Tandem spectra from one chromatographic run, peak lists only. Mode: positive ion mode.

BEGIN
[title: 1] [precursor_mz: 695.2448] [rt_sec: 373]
|M/Z|norm. int.|
|---|---|
|337.1009|14|
|338.1071|5|
|381.1307|100|
|382.1330|17|
|397.2246|3|
END

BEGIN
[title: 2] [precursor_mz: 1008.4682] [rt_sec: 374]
|M/Z|norm. int.|
|---|---|
|95.0475|39|
|209.1406|25|
|233.0762|22|
|331.1810|27|
|337.1026|33|
|451.2435|62|
|511.2701|100|
|512.2883|23|
|571.2864|50|
|572.2899|39|
|629.3953|23|
|631.3080|21|
|811.3810|34|
|871.3978|34|
END

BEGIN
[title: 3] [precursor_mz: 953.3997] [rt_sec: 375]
|M/Z|norm. int.|
|---|---|
|195.0715|9|
|225.1318|9|
|391.2184|10|
|409.2274|12|
|453.2192|10|
|515.2999|10|
|520.2510|11|
|533.2878|12|
|619.3008|9|
|695.2255|9|
|823.6556|10|
|899.5101|10|
|904.1953|10|
|953.3954|100|
END

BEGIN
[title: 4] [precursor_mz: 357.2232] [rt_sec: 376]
|M/Z|norm. int.|
|---|---|
|97.0266|8|
|105.0335|100|
|107.0837|10|
|121.0266|24|
|137.0578|7|
|163.0742|34|
|173.0477|10|
|190.9527|9|
|208.9630|18|
|208.9843|8|
|233.1041|9|
|261.1681|9|
|264.0872|9|
|299.1477|7|
END

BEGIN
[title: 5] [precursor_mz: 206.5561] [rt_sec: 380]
|M/Z|norm. int.|
|---|---|
|93.0105|5|
|105.0338|100|
|134.0135|5|
|137.0507|7|
|147.9826|13|
|158.0297|5|
|160.9899|48|
|165.9944|9|
|179.0007|39|
|181.0281|6|
|184.0052|15|
|197.0107|67|
|199.0424|10|
|202.0147|43|
END

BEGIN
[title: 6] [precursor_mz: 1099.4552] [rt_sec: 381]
|M/Z|norm. int.|
|---|---|
|221.1540|5|
|233.1078|5|
|278.9805|5|
|337.1018|27|
|417.2317|5|
|471.1318|5|
|473.0150|6|
|473.1361|4|
|491.0341|44|
|492.0406|6|
|785.2410|4|
|1039.4612|5|
|1095.5610|4|
|1099.4584|100|
END

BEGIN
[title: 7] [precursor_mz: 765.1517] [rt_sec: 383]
|M/Z|norm. int.|
|---|---|
|337.1026|3|
|371.0749|4|
|389.0871|4|
|451.0365|32|
|452.0403|8|
|469.0465|100|
|470.0509|20|
|471.0469|8|
END

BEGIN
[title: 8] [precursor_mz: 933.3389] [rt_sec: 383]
|M/Z|norm. int.|
|---|---|
|619.2243|100|
|620.2246|31|
|621.2264|11|
|637.2354|20|
|638.2416|4|
|639.2424|3|
|669.3304|6|
END

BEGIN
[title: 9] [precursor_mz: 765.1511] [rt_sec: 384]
|M/Z|norm. int.|
|---|---|
|337.1024|5|
|371.0818|3|
|451.0362|34|
|452.0390|7|
|453.0348|5|
|469.0455|100|
|470.0508|17|
|471.0483|7|
END

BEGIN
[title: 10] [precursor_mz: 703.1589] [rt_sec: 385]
|M/Z|norm. int.|
|---|---|
|149.0595|8|
|285.0586|4|
|337.1014|5|
|389.0444|28|
|390.0514|3|
|391.0414|10|
|393.2614|6|
|407.0544|100|
|408.0573|16|
|409.0545|28|
|410.0624|5|
END

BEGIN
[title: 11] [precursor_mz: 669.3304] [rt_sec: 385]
|M/Z|norm. int.|
|---|---|
|334.0895|4|
|337.1070|4|
|352.1181|4|
|353.0776|100|
|354.0806|15|
|355.0803|8|
|355.2149|19|
|355.2826|4|
|371.2074|7|
|373.2239|69|
|374.2279|18|
|391.2350|37|
|392.2373|4|
|669.3323|16|
END

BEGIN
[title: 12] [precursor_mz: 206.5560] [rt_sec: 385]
|M/Z|norm. int.|
|---|---|
|97.0559|8|
|105.0326|96|
|105.0680|9|
|106.0344|13|
|160.9886|32|
|161.9954|7|
|165.9916|13|
|179.0007|63|
|180.0131|8|
|180.9971|10|
|184.0016|16|
|197.0096|100|
|199.0494|9|
|202.0142|21|
END

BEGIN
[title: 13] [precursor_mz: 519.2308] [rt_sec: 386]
|M/Z|norm. int.|
|---|---|
|105.0337|8|
|149.0593|18|
|184.0723|97|
|185.0741|4|
|326.1064|4|
|334.0956|100|
|335.0973|11|
|337.1077|3|
|353.1671|14|
|353.6689|5|
|371.0729|4|
|389.0857|4|
|475.1063|10|
|493.1149|11|
END

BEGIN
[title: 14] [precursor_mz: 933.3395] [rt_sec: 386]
|M/Z|norm. int.|
|---|---|
|175.1149|4|
|337.1091|9|
|379.2296|4|
|440.1960|4|
|469.0395|6|
|619.2233|100|
|620.2241|37|
|620.3091|5|
|621.2175|11|
|622.2309|6|
|623.3507|6|
|637.2340|29|
|638.2448|8|
|669.3201|7|
END

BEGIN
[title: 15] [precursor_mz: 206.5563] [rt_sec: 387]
|M/Z|norm. int.|
|---|---|
|77.0394|6|
|105.0324|100|
|106.0364|11|
|160.9890|49|
|164.9778|6|
|165.9935|11|
|179.0005|41|
|179.9994|7|
|181.0123|7|
|184.0025|14|
|197.0100|49|
|198.0112|6|
|199.0447|18|
|202.0137|23|
END

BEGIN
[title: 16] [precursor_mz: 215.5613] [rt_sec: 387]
|M/Z|norm. int.|
|---|---|
|71.9537|6|
|77.0375|12|
|105.0345|100|
|147.9812|8|
|150.0496|5|
|160.9907|45|
|161.9957|7|
|165.9906|12|
|173.1049|5|
|179.0002|49|
|184.0068|19|
|197.0107|92|
|202.0129|11|
|202.0372|5|
END

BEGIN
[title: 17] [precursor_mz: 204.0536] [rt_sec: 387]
|M/Z|norm. int.|
|---|---|
|77.0386|19|
|105.0336|45|
|116.9806|6|
|117.0022|8|
|147.9821|18|
|160.9909|37|
|175.0119|6|
|178.9763|7|
|179.0025|37|
|183.9999|12|
|185.0237|8|
|197.0120|100|
|199.0496|10|
|202.0140|31|
END

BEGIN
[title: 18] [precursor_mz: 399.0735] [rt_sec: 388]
|M/Z|norm. int.|
|---|---|
|105.0332|95|
|149.0582|100|
|151.0650|11|
|160.9884|18|
|179.0006|41|
|197.0086|42|
|198.0097|11|
|209.1153|13|
|215.0204|84|
|216.0219|11|
|247.0623|11|
|285.0623|21|
|371.0853|13|
|399.0756|18|
END

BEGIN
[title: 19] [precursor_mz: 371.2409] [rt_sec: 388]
|M/Z|norm. int.|
|---|---|
|93.0342|5|
|97.1037|5|
|98.9749|5|
|105.0345|53|
|107.0828|5|
|131.0948|5|
|149.0598|100|
|197.0113|8|
|227.0526|13|
|231.0878|5|
|245.0677|16|
|263.0819|5|
|267.0545|7|
|272.1598|7|
END

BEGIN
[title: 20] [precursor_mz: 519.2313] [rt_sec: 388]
|M/Z|norm. int.|
|---|---|
|105.0339|6|
|149.0592|19|
|150.0619|4|
|184.0758|12|
|285.1164|7|
|326.1076|4|
|334.0951|100|
|335.0959|11|
|337.1017|5|
|353.1695|7|
|353.6675|6|
|475.1032|7|
|493.1196|7|
END

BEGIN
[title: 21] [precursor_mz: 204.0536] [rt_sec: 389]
|M/Z|norm. int.|
|---|---|
|77.0408|14|
|105.0332|100|
|128.0658|9|
|160.9909|45|
|161.0215|8|
|162.0101|8|
|165.0420|12|
|165.9917|12|
|179.0017|36|
|181.0240|8|
|184.0072|20|
|185.1009|9|
|197.0122|45|
|202.0150|33|
END

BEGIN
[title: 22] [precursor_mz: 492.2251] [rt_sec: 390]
|M/Z|norm. int.|
|---|---|
|105.0330|9|
|149.0592|21|
|334.0949|100|
|335.0972|13|
|371.0779|5|
|389.0898|5|
|475.1052|13|
|476.1045|3|
END

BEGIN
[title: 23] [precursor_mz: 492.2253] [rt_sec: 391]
|M/Z|norm. int.|
|---|---|
|105.0330|7|
|149.0591|24|
|285.0612|3|
|326.1630|4|
|334.0947|100|
|335.0989|15|
|371.0812|5|
|373.2227|3|
|389.0898|5|
|475.1044|11|
|476.1100|6|
END

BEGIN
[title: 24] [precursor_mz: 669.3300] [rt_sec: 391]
|M/Z|norm. int.|
|---|---|
|247.0847|6|
|263.0816|6|
|337.1021|25|
|353.0781|21|
|353.2056|6|
|354.0818|6|
|355.2155|30|
|356.2151|6|
|371.2100|14|
|373.2238|100|
|374.2277|8|
|389.2154|8|
|391.2346|40|
|669.3273|14|
END

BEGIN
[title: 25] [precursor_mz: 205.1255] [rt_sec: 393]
|M/Z|norm. int.|
|---|---|
|105.0346|100|
|108.9948|11|
|110.9484|14|
|129.0497|12|
|149.0761|10|
|160.9892|31|
|179.0013|30|
|179.0286|12|
|179.0698|11|
|184.0004|20|
|197.0099|57|
|197.9867|10|
|199.0400|19|
|199.9801|12|
END

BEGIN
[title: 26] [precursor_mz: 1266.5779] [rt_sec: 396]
|M/Z|norm. int.|
|---|---|
|303.1650|30|
|337.1019|85|
|501.2416|34|
|647.3430|28|
|649.3477|57|
|709.3531|68|
|769.3807|35|
|770.3773|87|
|829.3967|50|
|889.4214|41|
|954.2775|33|
|1069.5146|32|
|1129.5215|50|
|1266.5918|100|
END

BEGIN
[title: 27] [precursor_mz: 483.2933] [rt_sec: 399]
|M/Z|norm. int.|
|---|---|
|105.0386|12|
|109.1053|9|
|137.0598|9|
|149.0593|14|
|149.0976|9|
|189.1113|16|
|253.1389|100|
|254.1449|18|
|401.3063|10|
|411.2841|11|
|419.3143|28|
|429.3039|15|
|447.3090|19|
|465.2467|9|
END

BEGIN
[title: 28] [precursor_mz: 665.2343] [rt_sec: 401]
|M/Z|norm. int.|
|---|---|
|337.1040|63|
|338.1032|8|
|351.1190|100|
|352.1216|19|
END

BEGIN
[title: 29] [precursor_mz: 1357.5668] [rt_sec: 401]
|M/Z|norm. int.|
|---|---|
|337.1006|4|
|351.1233|5|
|365.2126|5|
|391.2457|16|
|807.4890|4|
|825.3781|4|
|856.4057|6|
|947.7104|4|
|1047.6128|4|
|1084.3376|4|
|1353.5970|7|
|1354.6320|5|
|1355.6140|4|
|1357.5693|100|
END

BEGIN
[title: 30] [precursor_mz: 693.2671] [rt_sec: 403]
|M/Z|norm. int.|
|---|---|
|163.0744|3|
|177.1139|4|
|351.1200|73|
|352.1206|15|
|365.1350|100|
|366.1367|23|
|377.2268|3|
|630.2455|3|
|690.2774|4|
|691.4292|5|
END

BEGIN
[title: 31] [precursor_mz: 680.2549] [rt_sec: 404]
|M/Z|norm. int.|
|---|---|
|337.1035|50|
|338.1073|5|
|351.1198|100|
|352.1216|23|
|353.1307|5|
|365.1345|97|
|366.1387|19|
|367.1385|4|
END

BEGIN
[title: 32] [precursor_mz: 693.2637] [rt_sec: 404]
|M/Z|norm. int.|
|---|---|
|133.0813|5|
|177.1115|7|
|247.2073|4|
|337.1042|9|
|351.1187|85|
|352.1161|18|
|365.1354|100|
|366.1386|16|
|367.0977|4|
|367.1335|7|
|379.1593|4|
|381.1054|4|
|660.2720|5|
|691.4465|6|
END

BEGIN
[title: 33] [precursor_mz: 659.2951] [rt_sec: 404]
|M/Z|norm. int.|
|---|---|
|133.0872|3|
|149.0584|13|
|163.0762|9|
|289.1181|4|
|331.1855|4|
|337.1017|14|
|345.1798|100|
|346.1832|12|
|347.1778|5|
|351.1177|12|
END

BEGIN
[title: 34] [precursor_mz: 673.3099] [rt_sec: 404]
|M/Z|norm. int.|
|---|---|
|133.0865|5|
|149.0568|16|
|151.1093|4|
|163.0731|27|
|289.1175|5|
|331.1881|5|
|337.1021|13|
|345.1784|100|
|351.1199|21|
|357.1527|4|
|365.1287|16|
|366.1429|5|
|465.2755|5|
|671.3704|5|
END

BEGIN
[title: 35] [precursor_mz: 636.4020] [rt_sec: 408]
|M/Z|norm. int.|
|---|---|
|89.0620|19|
|131.0683|18|
|133.0850|100|
|165.0925|40|
|177.1105|99|
|221.1383|50|
|247.2056|34|
|291.2296|55|
|309.1900|23|
|319.2228|95|
|335.2594|19|
|337.1026|45|
|365.1328|29|
|495.2517|42|
END

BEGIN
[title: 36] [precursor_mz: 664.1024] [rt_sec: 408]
|M/Z|norm. int.|
|---|---|
|89.0598|24|
|133.0853|83|
|177.1146|45|
|188.1021|20|
|221.1377|25|
|247.2030|31|
|291.2297|28|
|337.1038|100|
|338.1055|19|
|347.1570|26|
|351.1180|86|
|407.1978|23|
|451.2298|24|
|495.2590|21|
END

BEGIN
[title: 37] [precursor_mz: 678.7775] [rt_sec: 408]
|M/Z|norm. int.|
|---|---|
|89.0604|5|
|133.0865|10|
|177.1121|9|
|247.2037|3|
|291.2304|6|
|337.1032|52|
|338.1068|11|
|365.1334|100|
|366.1379|23|
END

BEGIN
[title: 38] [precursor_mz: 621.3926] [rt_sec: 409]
|M/Z|norm. int.|
|---|---|
|89.0585|8|
|121.0614|5|
|133.0848|23|
|175.0966|4|
|177.1123|21|
|210.1149|7|
|221.1363|5|
|247.2032|12|
|291.2310|16|
|337.1035|100|
|338.1062|19|
|407.1995|7|
|451.2285|8|
|495.2549|6|
END

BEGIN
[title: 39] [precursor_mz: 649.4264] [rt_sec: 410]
|M/Z|norm. int.|
|---|---|
|133.0851|6|
|177.1118|4|
|291.2291|4|
|337.1034|100|
|338.1053|16|
|365.1347|15|
END

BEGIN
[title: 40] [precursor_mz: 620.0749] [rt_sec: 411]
|M/Z|norm. int.|
|---|---|
|89.0604|6|
|121.0654|9|
|133.0851|36|
|165.0922|8|
|175.0952|8|
|177.1108|27|
|221.1376|9|
|247.2063|14|
|291.2315|20|
|309.1896|8|
|337.1044|100|
|338.1053|13|
|451.2274|10|
|495.2566|7|
END

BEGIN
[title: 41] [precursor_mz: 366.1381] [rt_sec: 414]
|M/Z|norm. int.|
|---|---|
|95.0503|18|
|105.0344|59|
|123.0329|11|
|140.9651|17|
|153.0715|11|
|173.0990|11|
|191.1020|16|
|197.0130|14|
|245.0778|14|
|268.0344|12|
|280.1827|11|
|343.1430|12|
|349.2053|11|
|366.1380|100|
END

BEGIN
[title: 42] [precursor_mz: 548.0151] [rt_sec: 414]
|M/Z|norm. int.|
|---|---|
|89.0589|34|
|121.0643|19|
|133.0850|100|
|165.0905|25|
|166.0908|18|
|175.0962|17|
|177.1117|76|
|221.1367|44|
|247.2031|55|
|283.1733|26|
|291.2279|57|
|407.2015|35|
|451.2291|43|
|495.2562|31|
END

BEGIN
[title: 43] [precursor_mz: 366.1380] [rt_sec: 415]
|M/Z|norm. int.|
|---|---|
|105.0324|57|
|106.0362|23|
|163.0815|13|
|164.9839|11|
|179.1400|11|
|191.1432|12|
|197.0132|17|
|199.0667|12|
|259.1192|10|
|265.1068|11|
|281.1016|10|
|338.2226|10|
|339.1778|15|
|366.1344|100|
END

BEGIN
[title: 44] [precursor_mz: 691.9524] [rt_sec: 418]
|M/Z|norm. int.|
|---|---|
|89.0608|18|
|133.0854|100|
|165.0889|16|
|175.0960|26|
|177.1113|79|
|209.1165|20|
|221.1390|27|
|247.2036|41|
|265.1609|15|
|273.2204|13|
|291.2315|76|
|292.2359|14|
|335.2582|15|
|658.3975|13|
END

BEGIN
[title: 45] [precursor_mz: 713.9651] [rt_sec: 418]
|M/Z|norm. int.|
|---|---|
|131.0699|20|
|133.0850|100|
|165.0906|20|
|175.0988|25|
|177.1115|85|
|221.1355|20|
|247.2057|46|
|283.1725|20|
|291.2307|73|
|317.2422|17|
|335.2520|20|
|680.3973|37|
|680.9011|44|
|691.3868|16|
END

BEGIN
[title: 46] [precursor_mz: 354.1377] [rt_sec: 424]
|M/Z|norm. int.|
|---|---|
|105.0334|100|
|106.0380|5|
|163.0741|50|
|164.0779|5|
|199.0443|11|
|221.0690|4|
|239.0760|5|
|303.0703|11|
|325.0913|8|
|343.1015|15|
|344.1019|7|
END

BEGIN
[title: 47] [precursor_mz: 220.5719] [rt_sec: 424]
|M/Z|norm. int.|
|---|---|
|105.0319|52|
|106.0386|10|
|106.9777|4|
|151.9831|4|
|160.9904|36|
|165.9894|9|
|179.0003|25|
|181.0351|5|
|184.0008|10|
|197.0117|64|
|201.0018|4|
|202.0132|18|
|215.0199|100|
|216.0265|13|
END

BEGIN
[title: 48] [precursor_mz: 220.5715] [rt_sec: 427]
|M/Z|norm. int.|
|---|---|
|77.0386|4|
|105.0335|95|
|106.0388|4|
|160.9908|32|
|178.9992|16|
|180.0002|5|
|184.0079|4|
|197.0110|40|
|199.0424|4|
|202.0164|19|
|211.0265|4|
|215.0210|100|
|216.0254|6|
|217.0271|4|
END

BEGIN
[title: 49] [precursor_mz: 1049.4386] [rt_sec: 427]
|M/Z|norm. int.|
|---|---|
|365.1339|4|
|707.2902|100|
|708.2947|43|
|709.2957|10|
|725.3047|17|
|726.3043|10|
END

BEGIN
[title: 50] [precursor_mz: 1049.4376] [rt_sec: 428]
|M/Z|norm. int.|
|---|---|
|365.1389|4|
|707.2899|100|
|708.2927|46|
|709.2906|11|
|710.3022|3|
|725.3013|13|
|726.3049|5|
|727.3025|4|
END

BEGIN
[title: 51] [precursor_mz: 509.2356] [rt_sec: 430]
|M/Z|norm. int.|
|---|---|
|105.0330|19|
|133.0861|6|
|163.0746|45|
|164.0795|6|
|177.1108|8|
|301.1076|20|
|327.2007|7|
|362.1272|100|
|363.1281|9|
|399.1080|14|
|487.1541|6|
|495.3854|8|
|503.1367|46|
|504.1363|17|
END

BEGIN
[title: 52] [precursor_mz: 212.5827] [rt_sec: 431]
|M/Z|norm. int.|
|---|---|
|105.0333|74|
|106.0353|11|
|135.0474|5|
|146.0836|5|
|160.9951|5|
|163.0206|5|
|181.0328|23|
|183.0327|11|
|183.0683|6|
|199.0448|100|
|200.0032|5|
|200.0483|21|
|201.0417|26|
|203.0595|5|
END

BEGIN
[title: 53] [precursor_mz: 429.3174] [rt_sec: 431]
|M/Z|norm. int.|
|---|---|
|85.0998|1|
|105.0332|12|
|106.0364|2|
|107.0424|1|
|153.0743|1|
|160.9888|1|
|197.0083|2|
|201.1578|1|
|215.0217|7|
|233.0338|1|
|309.2101|1|
|337.1949|1|
|427.2960|2|
|429.3175|100|
END

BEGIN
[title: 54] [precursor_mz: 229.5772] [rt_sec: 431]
|M/Z|norm. int.|
|---|---|
|77.0380|4|
|105.0328|39|
|160.9897|23|
|165.9912|6|
|179.0019|19|
|184.0058|4|
|197.0104|30|
|202.0132|6|
|215.0219|100|
|216.0259|9|
END

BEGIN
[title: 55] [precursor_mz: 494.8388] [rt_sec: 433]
|M/Z|norm. int.|
|---|---|
|121.0678|17|
|133.0859|100|
|134.0931|15|
|163.0735|17|
|177.1119|58|
|241.2120|49|
|283.1712|13|
|289.1644|12|
|333.1851|13|
|339.2026|14|
|362.1253|14|
|365.1438|21|
|419.2235|19|
|493.3103|17|
END

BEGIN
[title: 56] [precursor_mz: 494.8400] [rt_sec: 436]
|M/Z|norm. int.|
|---|---|
|89.0609|45|
|124.0783|17|
|133.0857|100|
|177.1140|54|
|178.1125|17|
|221.1396|20|
|241.2138|96|
|242.2177|16|
|263.1430|12|
|283.1805|22|
|333.1831|19|
|377.2048|16|
|481.2620|17|
|493.2291|12|
END

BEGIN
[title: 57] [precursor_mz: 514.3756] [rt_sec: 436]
|M/Z|norm. int.|
|---|---|
|89.0589|32|
|111.1179|9|
|133.0854|100|
|177.1107|48|
|221.1366|33|
|239.1454|12|
|265.1631|13|
|283.1765|14|
|327.2015|22|
|495.3897|35|
|496.3922|17|
|512.3232|15|
|512.4080|12|
|512.8156|10|
END

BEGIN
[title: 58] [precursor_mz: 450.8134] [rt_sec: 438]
|M/Z|norm. int.|
|---|---|
|89.0621|17|
|133.0846|88|
|147.1160|16|
|175.0893|15|
|177.1113|37|
|221.1366|20|
|241.2141|100|
|242.2173|16|
|265.1662|14|
|283.1773|18|
|290.1649|14|
|337.2090|15|
|377.2099|20|
|449.2784|17|
END

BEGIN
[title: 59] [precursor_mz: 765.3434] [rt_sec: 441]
|M/Z|norm. int.|
|---|---|
|365.1349|100|
|366.1389|16|
|423.1959|42|
|424.1979|12|
END

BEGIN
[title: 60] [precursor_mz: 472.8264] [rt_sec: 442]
|M/Z|norm. int.|
|---|---|
|89.0613|10|
|133.0844|19|
|149.0590|5|
|161.1185|4|
|166.0883|4|
|177.1120|8|
|221.1369|7|
|251.0527|13|
|257.1397|4|
|269.0593|4|
|275.1526|15|
|293.1626|6|
|333.1853|5|
|471.1391|100|
END

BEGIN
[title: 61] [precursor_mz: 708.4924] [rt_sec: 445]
|M/Z|norm. int.|
|---|---|
|184.0723|2|
|365.1342|34|
|366.1377|9|
|367.1405|2|
|705.4626|1|
|708.4926|100|
END

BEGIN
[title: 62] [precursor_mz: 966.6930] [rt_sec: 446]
|M/Z|norm. int.|
|---|---|
|87.0455|7|
|89.0605|10|
|117.0887|9|
|133.0850|34|
|177.1109|46|
|183.2088|22|
|221.1378|30|
|271.2570|11|
|315.2876|13|
|316.2942|8|
|767.4568|8|
|949.6635|22|
|950.6703|12|
|966.6927|100|
END

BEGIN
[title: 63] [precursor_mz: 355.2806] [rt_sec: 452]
|M/Z|norm. int.|
|---|---|
|105.0305|11|
|119.0472|9|
|123.1194|6|
|135.1167|6|
|161.0590|7|
|191.0757|7|
|215.1843|7|
|220.1275|6|
|225.0989|6|
|319.2108|7|
|337.2175|7|
|353.1954|6|
|353.2657|9|
|355.2804|100|
END

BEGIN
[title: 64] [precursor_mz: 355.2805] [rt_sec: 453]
|M/Z|norm. int.|
|---|---|
|81.0696|6|
|109.0988|11|
|161.0628|9|
|171.0850|6|
|192.0803|8|
|203.1012|6|
|205.0721|5|
|225.0950|8|
|231.0899|5|
|273.1951|9|
|319.2104|7|
|337.2179|19|
|339.2269|6|
|355.2816|100|
END

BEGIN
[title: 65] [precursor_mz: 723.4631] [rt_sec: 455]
|M/Z|norm. int.|
|---|---|
|267.1604|1|
|319.2209|3|
|341.2033|1|
|365.1341|1|
|366.1340|1|
|379.1479|3|
|409.1550|2|
|423.1998|2|
|425.3417|2|
|663.4607|2|
|664.4689|1|
|679.4375|2|
|721.4830|21|
|723.4647|100|
END

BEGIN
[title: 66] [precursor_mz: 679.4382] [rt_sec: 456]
|M/Z|norm. int.|
|---|---|
|337.1015|35|
|338.1068|6|
|355.2788|3|
|365.1343|91|
|366.1383|14|
|367.1390|3|
|516.3865|3|
|677.4418|21|
|677.4759|20|
|679.4368|100|
END

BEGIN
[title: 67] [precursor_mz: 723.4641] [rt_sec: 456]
|M/Z|norm. int.|
|---|---|
|255.1157|1|
|289.1775|2|
|337.0985|2|
|365.1335|2|
|385.1651|2|
|437.2851|1|
|496.0400|1|
|533.3207|2|
|663.4612|3|
|663.5007|2|
|664.4625|1|
|679.4226|7|
|721.5004|36|
|723.4667|100|
END

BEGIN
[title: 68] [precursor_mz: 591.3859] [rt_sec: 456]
|M/Z|norm. int.|
|---|---|
|163.0735|3|
|173.1329|4|
|191.0671|3|
|203.0713|3|
|289.2128|4|
|337.1003|5|
|384.1259|4|
|407.1779|4|
|412.3501|5|
|531.3827|9|
|547.3397|6|
|549.3286|4|
|589.3888|100|
|591.3881|92|
END

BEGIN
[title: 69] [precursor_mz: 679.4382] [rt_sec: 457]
|M/Z|norm. int.|
|---|---|
|337.1025|38|
|338.1068|9|
|355.2816|3|
|365.1340|86|
|366.1389|17|
|498.3820|3|
|635.4025|3|
|677.3600|3|
|677.4747|37|
|679.4382|100|
END

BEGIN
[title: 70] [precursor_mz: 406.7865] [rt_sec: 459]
|M/Z|norm. int.|
|---|---|
|89.0759|53|
|108.0517|47|
|133.0827|75|
|144.0758|52|
|163.0995|54|
|177.1081|100|
|180.1128|45|
|209.1002|53|
|218.0947|54|
|251.0761|58|
|287.1425|56|
|289.1594|57|
|372.2130|44|
|387.2699|48|
END

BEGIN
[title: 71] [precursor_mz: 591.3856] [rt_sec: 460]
|M/Z|norm. int.|
|---|---|
|127.1545|2|
|146.1055|2|
|277.0946|2|
|317.6945|1|
|355.2845|2|
|411.3562|3|
|412.3655|2|
|531.3774|2|
|547.3489|2|
|571.3685|2|
|589.2952|1|
|589.3939|43|
|589.4154|39|
|591.3847|100|
END

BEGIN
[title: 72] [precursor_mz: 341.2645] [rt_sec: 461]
|M/Z|norm. int.|
|---|---|
|81.0350|11|
|101.0087|9|
|105.0330|100|
|110.9754|9|
|134.1213|8|
|163.0752|17|
|189.0452|11|
|205.0708|9|
|217.0540|8|
|245.0763|8|
|309.1505|8|
|339.2304|11|
|339.3000|14|
|341.2637|55|
END

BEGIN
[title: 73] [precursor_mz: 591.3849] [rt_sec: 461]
|M/Z|norm. int.|
|---|---|
|161.1345|2|
|337.1034|4|
|393.3489|5|
|407.1805|2|
|531.3843|2|
|547.3526|6|
|589.3933|62|
|589.4169|57|
|591.3846|100|
END

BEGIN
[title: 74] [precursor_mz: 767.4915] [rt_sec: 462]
|M/Z|norm. int.|
|---|---|
|184.0737|10|
|193.1293|4|
|363.2244|5|
|434.1992|4|
|625.5201|5|
|707.4949|6|
|708.4911|7|
|723.4365|5|
|724.4513|7|
|764.5087|4|
|764.6248|4|
|765.5288|60|
|765.6294|4|
|767.4939|100|
END

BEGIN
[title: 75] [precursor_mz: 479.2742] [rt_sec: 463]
|M/Z|norm. int.|
|---|---|
|89.0594|7|
|133.0852|20|
|136.9985|35|
|163.0159|5|
|177.1098|5|
|191.0079|23|
|200.9929|18|
|219.0042|100|
|220.0056|5|
|237.0146|7|
|275.0675|4|
|283.1716|10|
|293.0769|6|
|477.3187|4|
END

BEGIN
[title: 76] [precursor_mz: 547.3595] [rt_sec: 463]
|M/Z|norm. int.|
|---|---|
|107.0899|5|
|233.0713|4|
|311.2484|3|
|337.1064|19|
|363.1540|5|
|369.3001|4|
|372.2155|3|
|487.3590|15|
|501.3211|4|
|530.3677|4|
|545.3091|4|
|545.3671|95|
|545.3973|79|
|547.3600|100|
END

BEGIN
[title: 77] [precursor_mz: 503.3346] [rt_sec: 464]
|M/Z|norm. int.|
|---|---|
|158.9779|5|
|183.1416|5|
|215.0415|14|
|261.1333|5|
|319.1371|7|
|345.1556|8|
|359.2351|5|
|371.1181|7|
|443.3318|10|
|445.1942|16|
|485.3410|5|
|501.2573|25|
|501.3465|100|
|503.3370|47|
END

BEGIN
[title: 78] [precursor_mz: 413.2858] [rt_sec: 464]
|M/Z|norm. int.|
|---|---|
|110.1085|6|
|134.0323|6|
|135.1218|6|
|143.0878|6|
|160.1188|6|
|211.1561|6|
|231.0830|23|
|269.2224|6|
|297.1743|6|
|357.2693|6|
|375.2903|12|
|386.2705|6|
|411.3065|6|
|413.2850|100|
END

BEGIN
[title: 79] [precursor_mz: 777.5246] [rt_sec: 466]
|M/Z|norm. int.|
|---|---|
|355.2805|92|
|356.2833|18|
|389.1698|6|
|445.2315|100|
|446.2352|18|
|447.2410|4|
END

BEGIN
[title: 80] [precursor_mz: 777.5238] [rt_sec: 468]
|M/Z|norm. int.|
|---|---|
|355.2804|89|
|356.2837|20|
|389.1691|5|
|445.2315|100|
|446.2358|24|
|447.2368|4|
END

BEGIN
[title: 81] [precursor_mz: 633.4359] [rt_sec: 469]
|M/Z|norm. int.|
|---|---|
|149.0594|2|
|200.0440|2|
|315.1187|1|
|325.1961|3|
|337.1024|9|
|338.1086|1|
|395.3596|2|
|413.3812|1|
|414.3783|2|
|416.7426|1|
|445.2281|2|
|630.4181|1|
|631.4252|3|
|633.4354|100|
END

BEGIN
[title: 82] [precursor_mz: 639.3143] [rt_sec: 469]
|M/Z|norm. int.|
|---|---|
|325.1969|100|
|326.2008|18|
|327.1987|4|
|337.1033|65|
|338.1068|14|
|636.4280|5|
|637.4350|5|
END

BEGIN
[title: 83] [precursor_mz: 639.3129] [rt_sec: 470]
|M/Z|norm. int.|
|---|---|
|325.1968|100|
|326.2025|17|
|327.2053|4|
|337.1031|87|
|338.1072|14|
|339.1058|3|
|355.2837|5|
|636.4053|6|
END

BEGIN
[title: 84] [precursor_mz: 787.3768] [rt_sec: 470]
|M/Z|norm. int.|
|---|---|
|133.0862|3|
|184.0715|23|
|389.1715|5|
|445.2302|100|
|446.2349|16|
END

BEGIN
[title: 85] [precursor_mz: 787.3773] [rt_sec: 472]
|M/Z|norm. int.|
|---|---|
|133.0862|5|
|184.0722|45|
|185.0761|5|
|325.1947|3|
|389.1756|5|
|439.2432|3|
|445.2303|100|
|446.2341|22|
|784.5977|3|
END

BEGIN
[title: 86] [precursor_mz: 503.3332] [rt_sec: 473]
|M/Z|norm. int.|
|---|---|
|443.3329|12|
|444.3350|6|
|485.3304|7|
|501.3715|100|
|503.3336|14|
END

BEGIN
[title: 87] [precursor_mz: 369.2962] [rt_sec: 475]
|M/Z|norm. int.|
|---|---|
|121.0395|7|
|121.0624|7|
|135.1192|11|
|145.0981|12|
|149.1253|7|
|152.9910|7|
|161.0296|8|
|180.9883|12|
|181.0869|12|
|189.1462|8|
|239.1766|8|
|257.1368|7|
|351.2856|7|
|369.2983|100|
END

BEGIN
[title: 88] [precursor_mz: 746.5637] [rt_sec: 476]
|M/Z|norm. int.|
|---|---|
|89.0609|8|
|131.0688|8|
|133.0843|17|
|184.0705|30|
|271.2634|11|
|339.2846|11|
|365.1321|14|
|389.1728|10|
|399.3160|9|
|431.2949|9|
|445.2309|100|
|446.2322|25|
|447.2317|9|
|594.8994|8|
END

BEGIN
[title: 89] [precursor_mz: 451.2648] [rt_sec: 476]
|M/Z|norm. int.|
|---|---|
|85.1009|7|
|103.0813|6|
|131.0670|6|
|133.0873|10|
|149.0593|10|
|161.1290|7|
|184.1183|5|
|190.9711|5|
|275.2717|5|
|307.2375|8|
|337.2028|5|
|339.2501|6|
|397.3459|6|
|451.2649|100|
END

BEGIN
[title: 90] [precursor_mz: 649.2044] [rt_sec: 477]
|M/Z|norm. int.|
|---|---|
|149.0600|9|
|337.1039|100|
|338.1082|19|
|339.1061|4|
|355.2779|7|
|527.1648|7|
|647.4128|16|
|649.1997|33|
END

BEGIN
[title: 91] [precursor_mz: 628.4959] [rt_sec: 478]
|M/Z|norm. int.|
|---|---|
|89.0600|19|
|133.0874|20|
|149.0583|19|
|177.1107|11|
|261.1057|33|
|311.2517|22|
|337.1031|100|
|338.1054|40|
|409.1272|46|
|409.3442|15|
|413.3752|38|
|427.3554|16|
|428.3618|19|
|507.2040|16|
END

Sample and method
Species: Homo sapiens
Acquired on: maXis
Study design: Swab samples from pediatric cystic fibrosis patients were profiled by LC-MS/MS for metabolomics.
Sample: method: maXis LC-MS/MS; clinical group: pediatric cystic fibrosis
Title: Pediatric CF samples
Accession: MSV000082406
